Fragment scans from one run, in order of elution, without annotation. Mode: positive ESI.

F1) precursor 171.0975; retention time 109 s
# intense
171.0992
# faint
155.0243; 151.1191; 149.0146; 143.0547; 130.0033; 127.0377; 125.0956; 112.0064; 111.0787; 105.0289; 88.0355

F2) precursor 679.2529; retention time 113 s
# intense
365.1352; 337.1025
# moderate
366.1421; 338.1073
# faint
677.2133; 616.2071; 513.5331; 483.1319; 378.9891; 367.1423; 339.1176; 329.7596; 271.0375; 137.0584

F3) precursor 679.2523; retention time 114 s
# intense
365.1329; 337.1033
# moderate
366.1425; 338.1117
# faint
565.1638; 538.4757; 474.4926; 455.0882; 340.1038; 336.9531; 335.1802; 259.1041; 253.9856; 163.0748

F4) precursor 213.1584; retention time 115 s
# intense
213.1607
# moderate
195.1505
# faint
196.0539; 195.1270; 195.0998; 192.0690; 177.1283; 170.1471; 163.0701; 154.0627; 146.0889; 140.0487; 136.9290; 106.0349

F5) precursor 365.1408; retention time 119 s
# intense
365.1362
# faint
363.0833; 347.1658; 345.1593; 288.0819; 286.1863; 260.9869; 248.8778; 209.0733; 200.0500; 199.1144; 151.1121; 150.0622; 99.1174

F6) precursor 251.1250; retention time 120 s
# intense
251.1235
# faint
245.1046; 240.0512; 233.1518; 210.0632; 206.1521; 193.9007; 173.0963; 171.0862; 147.1152; 139.1133; 130.1427; 84.0804; 84.0681

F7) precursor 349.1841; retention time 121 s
# intense
349.1841
# moderate
185.0821
# faint
324.0829; 319.8988; 315.9374; 295.1051; 286.1069; 276.1011; 224.0805; 215.0215; 191.0538; 170.0564; 156.0275; 151.0896

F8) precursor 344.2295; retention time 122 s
# intense
163.0752
# moderate
327.2016; 164.0780; 105.0327
# faint
342.1936; 264.1645; 262.9109; 241.0404; 223.0992; 185.0798; 158.1175; 150.9339; 105.0602; 89.0563

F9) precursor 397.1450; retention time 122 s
# intense
397.1469
# moderate
337.0984; 255.8532; 160.9911; 158.1192
# faint
313.0526; 304.0571; 290.8709; 279.1970; 239.0545; 234.0843; 233.0363; 214.2616; 183.2229

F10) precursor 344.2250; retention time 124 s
# intense
163.0742
# moderate
327.1994; 164.0791; 105.0326
# faint
342.2269; 328.2012; 185.0781; 177.1130; 163.8212; 155.0626; 149.0633; 139.0382; 125.0543; 89.0593

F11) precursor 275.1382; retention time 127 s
# intense
275.1385
# moderate
234.9458; 228.1654; 173.0811; 160.0601
# faint
258.0423; 250.9263; 204.0349; 194.0585; 162.0847; 154.9385; 132.0810; 132.0604; 125.0216

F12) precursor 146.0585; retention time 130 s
# intense
146.0600
# moderate
128.0469; 105.0300; 91.0586
# faint
131.0347; 129.0435; 122.0005; 99.0398

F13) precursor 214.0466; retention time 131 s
# intense
214.0443
# moderate
186.0812; 147.0657; 144.0013; 139.0695
# faint
210.9137; 204.9712; 204.0762; 197.1156; 188.0241; 180.0566; 168.1729; 143.1015; 105.0308

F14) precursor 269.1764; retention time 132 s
# intense
253.1541; 251.1733; 250.1459; 230.0555; 219.0211; 210.1554; 207.1431; 205.1619; 203.1433; 193.1180; 191.1420; 135.1159; 133.0944; 122.0675

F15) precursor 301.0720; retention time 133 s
# intense
301.0755
# faint
291.1069; 283.1875; 283.1632; 282.2078; 282.1716; 258.1082; 241.0723; 213.1226; 213.0611; 210.1238; 185.1176; 152.0795; 112.0353

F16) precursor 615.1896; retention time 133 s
# intense
337.1039
# moderate
338.1095; 301.0724
# faint
432.0361; 365.1248; 339.1196; 338.0709; 236.0470; 202.0156; 167.0651

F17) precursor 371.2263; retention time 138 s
# intense
371.2223; 133.0866; 89.0567
# moderate
327.2122; 283.1728; 221.1420; 177.1118
# faint
369.1229; 351.1742; 311.0478; 265.1636; 241.0992; 178.1132; 134.0884

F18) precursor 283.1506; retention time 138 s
# intense
283.1523
# moderate
172.0598
# faint
281.1359; 267.1724; 247.2332; 240.1561; 231.1462; 170.0679; 167.0769; 151.0324; 144.0668; 142.0843; 139.1062; 95.0464

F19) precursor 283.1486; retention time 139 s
# intense
283.1470
# moderate
281.1349; 172.0599
# faint
281.1140; 275.1556; 268.0758; 267.1721; 265.1396; 221.0394; 219.1481; 213.0591; 177.1086; 163.1483; 145.0771

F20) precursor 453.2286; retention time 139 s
# intense
453.2303
# moderate
451.2236; 435.2149; 140.0662
# faint
436.1772; 380.1096; 351.0809; 323.1617; 313.0749; 215.0246; 210.1567; 187.0462; 165.9606; 148.1126

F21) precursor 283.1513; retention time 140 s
# intense
283.1500
# moderate
281.1313
# faint
265.1660; 262.0795; 260.0893; 253.0331; 251.9429; 235.1441; 180.1009; 172.0656; 165.0578; 164.1115; 151.0843; 139.1070

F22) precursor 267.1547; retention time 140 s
# intense
267.1548
# moderate
249.1071; 249.0285; 231.1420; 223.1451; 170.0258; 153.0713; 120.0785; 85.0618
# faint
261.8944; 250.1568; 245.1098; 124.9892; 112.0837

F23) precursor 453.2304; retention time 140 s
# intense
453.2303
# moderate
451.6531; 451.2133; 451.1772; 435.2144; 432.9398; 385.1521; 372.1147; 306.0808; 292.0659; 196.0620; 179.0064; 167.1120
# faint
251.1467

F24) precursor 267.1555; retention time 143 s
# intense
267.1574
# moderate
265.1419; 209.1188
# faint
249.1445; 214.0887; 202.0653; 183.0046; 167.1085; 163.1196; 160.9920; 149.0967; 143.9895; 134.0047; 99.0430

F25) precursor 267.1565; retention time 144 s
# intense
267.1566
# faint
248.0975; 241.0911; 229.0505; 215.0261; 210.1167; 209.1159; 208.0792; 206.0763; 194.0766; 161.0116; 149.0790; 125.0530; 115.0782

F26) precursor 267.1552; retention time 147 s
# intense
267.1557
# faint
255.1174; 251.1658; 250.1096; 249.1172; 223.1388; 221.1496; 219.0446; 215.0281; 205.0028; 151.1170; 147.1148; 141.0701; 83.0747

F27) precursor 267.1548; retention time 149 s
# intense
267.1563
# moderate
265.1464; 249.1446
# faint
249.1144; 247.0216; 231.0460; 215.0204; 211.0605; 207.0946; 181.1326; 152.9832; 128.0728; 127.1149; 101.0371

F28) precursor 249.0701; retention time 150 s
# intense
249.0736
# faint
231.0538; 203.0246; 201.1015; 195.1283; 188.0995; 177.0583; 170.9642; 149.0885; 143.0952; 140.1056; 140.0388; 135.1151; 116.9889

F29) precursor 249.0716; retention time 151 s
# intense
249.0717
# faint
223.0835; 219.0819; 205.0932; 202.0686; 198.0790; 197.0132; 196.1301; 190.0561; 170.0689; 140.9859; 105.0312; 95.0847; 93.0641

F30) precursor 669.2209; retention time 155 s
# intense
459.1342; 285.0620; 267.0539
# moderate
460.1356; 286.0681; 249.0394
# faint
480.0268; 460.1027; 379.1748; 354.0974; 285.0309; 268.0583; 267.1071; 231.0317

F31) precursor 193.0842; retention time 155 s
# intense
193.0836; 123.0412
# moderate
165.0907; 149.0570; 124.0476
# faint
153.0409; 150.0571; 147.1104; 133.0986; 133.0636; 130.9813; 123.0074; 122.9765; 107.0475

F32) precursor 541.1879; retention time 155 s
# intense
541.1901; 337.1036
# moderate
539.2615; 479.1899; 338.1052
# faint
538.2715; 507.4891; 395.1540; 325.1769; 311.1417; 295.0880; 245.0761; 170.1185; 164.0705

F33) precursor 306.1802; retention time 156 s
# intense
306.1787
# moderate
304.1174; 301.0335; 284.1001; 283.0235; 277.1746; 236.0686; 229.1287; 222.0409; 179.0784; 167.0807; 149.0730; 121.1043; 118.9510

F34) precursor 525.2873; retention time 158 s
# intense
525.2889
# moderate
181.0477
# faint
381.1350; 343.1250; 337.1061; 334.0852; 283.1475; 281.1321; 267.1625; 237.1152; 219.1027; 185.0820; 153.0540; 87.0417

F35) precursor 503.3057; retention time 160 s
# intense
503.3066; 177.1124; 133.0844; 89.0579
# moderate
175.0946; 134.0901
# faint
460.2870; 401.1036; 357.1104; 339.1620; 323.1121; 265.1727; 223.0948; 221.1376

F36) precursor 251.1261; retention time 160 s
# intense
251.1256
# faint
248.0259; 234.1590; 210.1139; 199.1218; 189.0991; 188.1031; 162.0671; 156.1268; 136.0816; 135.1021; 91.0518; 87.0444; 83.0868

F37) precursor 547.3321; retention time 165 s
# intense
547.3331; 337.1021; 133.0843; 89.0587
# moderate
545.1917; 431.3115; 413.2827; 412.2816; 365.1526; 338.1086; 286.0952; 177.1117; 175.0991; 87.0447

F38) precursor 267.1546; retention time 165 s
# intense
267.1573; 249.1111
# moderate
265.1404; 250.1135; 204.0801; 159.0827
# faint
231.1039; 219.1013; 194.0748; 189.0907; 187.0739; 170.0765; 144.0577; 99.0414

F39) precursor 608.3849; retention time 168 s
# intense
608.3854; 267.1562
# moderate
592.3604; 591.3618; 177.1131; 133.0847; 89.0582
# faint
365.1376; 337.0998; 268.1576; 265.1439; 178.1127; 90.0596; 87.0439

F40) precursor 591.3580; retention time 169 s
# intense
591.3617; 177.1114; 133.0844; 89.0579
# moderate
337.1028
# faint
548.3204; 415.2326; 365.1362; 279.1530; 265.1639; 239.1499; 221.1376; 134.0884; 131.0686

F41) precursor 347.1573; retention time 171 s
# intense
347.1576
# moderate
204.0626
# faint
338.6554; 301.1281; 245.0648; 230.0418; 215.0290; 184.9988; 181.0553; 170.0771; 164.0761; 155.0948; 128.1081; 105.0359

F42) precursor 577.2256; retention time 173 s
# intense
577.2261
# moderate
337.1045; 267.1557
# faint
575.2168; 485.1520; 365.1252; 338.1046; 266.1391; 265.1435; 263.1169; 261.0868; 184.0740; 182.0811; 168.0796

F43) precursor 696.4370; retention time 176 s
# intense
696.4367
# moderate
679.4093; 549.1594; 248.1357; 133.0858; 89.0592
# faint
694.2632; 680.4138; 380.1830; 337.1054; 323.0846; 263.0766; 221.1431; 177.1059

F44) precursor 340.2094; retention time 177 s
# intense
338.1074; 133.0834; 89.0571
# moderate
221.1458; 199.1316; 182.0789; 177.1108; 163.0732; 155.0980; 146.0945; 124.0780
# faint
105.0318; 102.0659; 90.0631

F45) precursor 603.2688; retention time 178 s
# intense
415.1631
# moderate
416.1653; 263.0795; 245.0692; 227.0592
# faint
433.1740; 417.1698; 264.0807; 246.0714; 209.0470

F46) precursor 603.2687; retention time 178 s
# intense
415.1630
# moderate
416.1669; 263.0788; 245.0686
# faint
601.2477; 433.1729; 417.1682; 395.1945; 365.1447; 305.1344; 281.0923; 227.0560; 209.0455; 181.0500

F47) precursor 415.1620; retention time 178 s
# intense
415.1649; 288.1207; 263.0799
# moderate
413.2208; 371.1685; 316.1367; 289.1280; 245.0660; 209.0500
# faint
319.1154; 272.1451; 265.0865; 149.0601; 126.0878

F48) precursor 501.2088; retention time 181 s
# intense
501.2093
# moderate
498.7061; 498.1973
# faint
499.1928; 499.1481; 417.6661; 384.2123; 365.1289; 355.1247; 347.1621; 291.0945; 268.1006; 225.0433; 177.0092

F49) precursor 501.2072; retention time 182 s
# intense
501.2103
# faint
499.2035; 498.6924; 480.1796; 379.1121; 343.1309; 337.1122; 305.1477; 250.0818; 242.1133; 230.1279; 172.0978; 161.1190; 107.0503

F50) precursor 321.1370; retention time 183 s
# intense
304.1183; 258.1104; 257.1283
# moderate
303.1326; 285.1220; 229.1352; 164.0687
# faint
305.1249; 302.1436; 286.1056; 259.1167; 214.1221; 138.0912; 122.0578

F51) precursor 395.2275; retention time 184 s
# intense
133.0845; 89.0582
# moderate
210.1138; 199.1234; 188.1031; 177.1136; 177.0903; 166.0900; 166.0646; 155.0952; 144.0768
# faint
222.1453; 221.1382; 211.1157

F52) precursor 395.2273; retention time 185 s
# intense
188.1021; 144.0775; 89.0579
# moderate
393.1013; 377.1617; 272.1245; 221.1395; 210.1111; 179.0793; 177.1122; 166.0874; 145.9255; 137.0606; 133.0865

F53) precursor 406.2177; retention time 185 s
# intense
406.2152
# moderate
89.0579
# faint
404.2439; 403.7069; 395.2268; 391.1941; 351.1976; 292.1295; 232.1514; 232.1277; 194.0639; 188.1078; 149.0699; 145.0671

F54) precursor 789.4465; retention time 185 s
# intense
789.4466
# faint
786.5107; 785.4822; 675.7376; 481.6797; 435.9440; 405.2086; 370.1483; 369.1660; 368.9836; 323.1812; 313.8457; 309.1570; 133.1026

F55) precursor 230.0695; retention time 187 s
# intense
230.0698; 105.0320
# moderate
215.0226; 197.0115; 179.0007; 150.0618; 149.0587
# faint
225.0636; 216.0245; 207.0529; 181.0373; 163.0279; 160.9901; 106.0359

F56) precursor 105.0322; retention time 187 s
# intense
105.0324
# moderate
95.0481; 77.0368
# faint
96.0501; 78.0400

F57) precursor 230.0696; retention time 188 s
# intense
230.0701; 105.0320
# moderate
215.0221; 197.0121; 179.0007; 150.0621; 149.0583
# faint
225.0638; 212.0989; 207.0529; 181.0360; 163.0277; 160.9897; 106.0362

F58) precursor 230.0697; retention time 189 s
# intense
230.0697; 105.0321
# moderate
215.0228; 197.0115; 179.0017; 149.0594
# faint
225.0617; 216.0245; 207.0555; 181.0365; 163.0273; 160.9911; 150.0620; 106.0356

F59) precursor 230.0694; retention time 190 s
# intense
230.0697; 105.0322
# moderate
215.0225; 197.0128; 179.0009; 160.9901; 149.0577
# faint
225.0629; 207.0531; 181.0368; 163.0267; 150.0609; 145.0162; 116.9986

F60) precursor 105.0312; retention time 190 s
# intense
105.0325
# moderate
95.0464; 77.0361
# faint
87.0006

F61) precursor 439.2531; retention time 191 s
# intense
233.0782
# moderate
133.0842; 89.0591
# faint
439.2571; 437.2502; 334.0962; 239.0000; 232.1283; 230.0683; 221.1383; 210.1149; 177.1106; 166.0907; 144.0738

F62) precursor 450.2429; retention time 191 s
# intense
450.2458
# moderate
448.2340; 447.7436; 285.0604; 210.1180; 133.0826; 89.0565
# faint
439.7621; 439.2525; 233.0813; 207.0533; 188.1057; 149.0554; 105.0312

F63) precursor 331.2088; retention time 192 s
# intense
331.2075; 149.0578
# moderate
105.0316
# faint
329.1955; 329.1399; 297.2000; 285.0583; 257.1025; 247.0887; 230.0761; 212.1039; 159.1158; 150.0629; 106.0315

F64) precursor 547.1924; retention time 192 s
# intense
337.1043
# moderate
338.1086; 233.0777
# faint
339.1113; 234.0810

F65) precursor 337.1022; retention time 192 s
# intense
337.1043
# moderate
230.0703
# faint
335.1858; 285.0618; 239.1117; 238.0529; 232.0601; 215.0242; 197.0104; 178.9991; 163.0283; 160.9891; 149.0607; 105.0344

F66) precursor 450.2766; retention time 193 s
# intense
177.1106; 155.0991; 133.0844; 89.0571
# moderate
221.1396; 199.1256; 178.1177; 146.0880; 134.0863; 124.0773; 111.0704; 102.0682; 87.0432; 80.0545

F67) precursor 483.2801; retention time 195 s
# intense
177.1124; 133.0846; 89.0578
# moderate
243.1546; 232.1286; 221.1387; 210.1159; 199.1268; 188.1014; 166.0902; 155.0976; 144.0760; 124.0781
# faint
483.2767

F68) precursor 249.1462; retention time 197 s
# intense
249.1467
# moderate
160.9900
# faint
247.1281; 236.0754; 233.1101; 222.0702; 215.0268; 193.1118; 184.0964; 165.1251; 154.0629; 150.0493; 105.0339; 91.0498

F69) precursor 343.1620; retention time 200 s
# intense
343.1624
# moderate
163.0742
# faint
341.2147; 283.0938; 275.1746; 241.0717; 218.0812; 199.1530; 195.0171; 164.0811; 133.1008; 126.0908; 106.0350; 105.0317

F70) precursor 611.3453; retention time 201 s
# intense
611.3434; 594.3358; 593.3353; 468.2469; 344.1763
# moderate
609.3098; 469.2527; 343.1649; 337.1057; 329.1470; 297.1821; 194.0854; 180.0990; 157.0993

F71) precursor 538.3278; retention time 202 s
# intense
177.1104; 133.0843; 89.0580
# moderate
337.1018; 221.1361; 199.1243; 168.1070; 155.0984; 124.0795; 87.0418; 80.0523
# faint
527.3035; 265.1608; 131.0687

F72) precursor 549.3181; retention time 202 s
# intense
337.1047
# moderate
338.1100; 233.0781; 210.1156; 188.1018; 177.1116; 133.0845; 89.0583
# faint
254.1426; 232.1275; 221.1397; 199.1276; 166.0910; 144.0766

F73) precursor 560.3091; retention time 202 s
# intense
560.3088
# moderate
558.3336; 557.8089
# faint
557.2991; 549.8293; 549.3259; 337.1071; 254.1416; 232.1272; 210.1123; 188.1030; 166.0879; 133.0834; 89.0592

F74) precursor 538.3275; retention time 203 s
# intense
221.1377; 177.1123; 133.0839; 89.0577
# moderate
337.1064; 243.1537; 199.1237; 155.0978
# faint
535.2884; 325.1318; 265.1674; 239.1492; 161.1188; 146.0962

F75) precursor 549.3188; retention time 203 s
# intense
337.1038
# moderate
338.1077; 233.0786; 133.0860; 89.0580
# faint
254.1419; 233.1165; 232.1262; 221.1363; 210.1109; 188.1019; 177.1139; 166.0934; 144.0765

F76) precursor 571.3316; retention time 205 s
# intense
365.1341; 177.1120; 166.0900; 133.0845; 89.0581
# moderate
571.3268; 568.8526; 337.1029; 254.1429; 232.1297; 210.1166; 175.0938; 155.1024; 144.0741

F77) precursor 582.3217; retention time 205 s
# intense
582.3263
# moderate
580.3432; 579.8326; 267.1530; 89.0597
# faint
579.3484; 579.3101; 579.2712; 572.3369; 571.8378; 571.3309; 337.1031; 254.1365; 133.0828

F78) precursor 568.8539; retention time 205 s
# intense
177.1098; 133.0847; 89.0578
# moderate
567.3036; 566.3137; 365.1457; 232.1302; 221.1425; 210.1132; 199.1242; 166.0881; 144.0777; 102.0685; 87.0446

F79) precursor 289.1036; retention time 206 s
# intense
289.1044
# moderate
231.0620
# faint
287.1501; 242.1362; 238.0337; 228.1371; 193.1364; 190.0531; 189.0555; 186.0817; 171.0594; 159.1082; 147.0112; 137.0482

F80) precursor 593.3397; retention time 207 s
# intense
593.3329; 345.1812
# moderate
591.3160; 470.2643; 469.2572; 468.2492; 344.1645; 343.1657; 177.1114; 133.0848; 89.0573
# faint
210.1164; 188.0962; 166.0877

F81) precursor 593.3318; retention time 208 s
# intense
593.3333; 344.1717; 343.1648
# moderate
591.3190; 468.2448; 345.1772
# faint
470.2596; 469.2585; 285.1588; 212.1283; 211.1197; 180.1012; 177.1094; 133.0843

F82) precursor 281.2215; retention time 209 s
# intense
281.2231
# moderate
263.2108; 235.2217
# faint
270.1017; 264.2130; 236.2203; 216.0558; 197.0126; 178.0912; 166.1431; 165.1385; 152.1301; 151.1231; 105.0333

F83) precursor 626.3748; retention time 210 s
# intense
593.3331; 468.2497; 344.1720; 301.1535; 243.1497; 221.1370; 177.1120; 133.0862; 89.0579
# moderate
469.2541; 265.1611; 199.1217; 155.0997; 124.0799

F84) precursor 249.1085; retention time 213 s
# intense
249.1096
# moderate
234.0918; 229.0919; 216.0512; 215.0213; 205.0881; 205.0406; 202.0859; 178.1024; 147.1130; 137.0586; 121.0291; 116.9824; 105.0307

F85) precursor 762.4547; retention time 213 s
# intense
430.3306
# moderate
448.3403; 431.3310
# faint
634.1230; 449.3485; 448.2930; 432.3407; 431.6742; 430.2526; 306.1339; 255.2103; 193.1180; 133.0606; 128.0681

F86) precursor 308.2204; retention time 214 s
# intense
308.2226
# moderate
291.2167; 290.2116
# faint
303.1137; 291.1771; 263.2254; 262.2186; 205.1743; 192.1324; 179.1342; 163.0739; 126.1004; 123.0703; 122.0603

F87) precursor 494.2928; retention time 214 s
# intense
494.2930; 414.3363; 396.3249
# moderate
415.3410; 397.3286
# faint
416.3439; 398.3334

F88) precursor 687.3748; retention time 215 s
# intense
687.3750
# moderate
563.2956; 562.2896; 437.2083; 270.1130
# faint
685.3591; 564.3094; 438.2108; 436.1985; 305.1625; 304.1541; 271.1163; 126.0906; 89.0567

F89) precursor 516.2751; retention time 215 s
# intense
516.2748
# moderate
396.3253
# faint
514.2586; 513.2891; 436.3167; 418.3101; 412.3233; 406.3033; 397.3297; 389.1828; 388.1739; 380.3021; 366.3155; 142.0255

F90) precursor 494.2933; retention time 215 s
# intense
494.2931; 414.3368; 396.3253
# moderate
415.3393; 397.3313
# faint
416.3413

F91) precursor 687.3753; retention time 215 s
# intense
687.3739; 437.2056
# moderate
563.2947; 562.2916; 438.2067; 270.1133
# faint
685.3554; 436.1945; 365.1345; 305.1665; 303.1487; 290.1325; 277.1013; 252.1008

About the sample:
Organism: Homo sapiens
MS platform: maXis
Material: feces
Dataset: Danone fermentation study
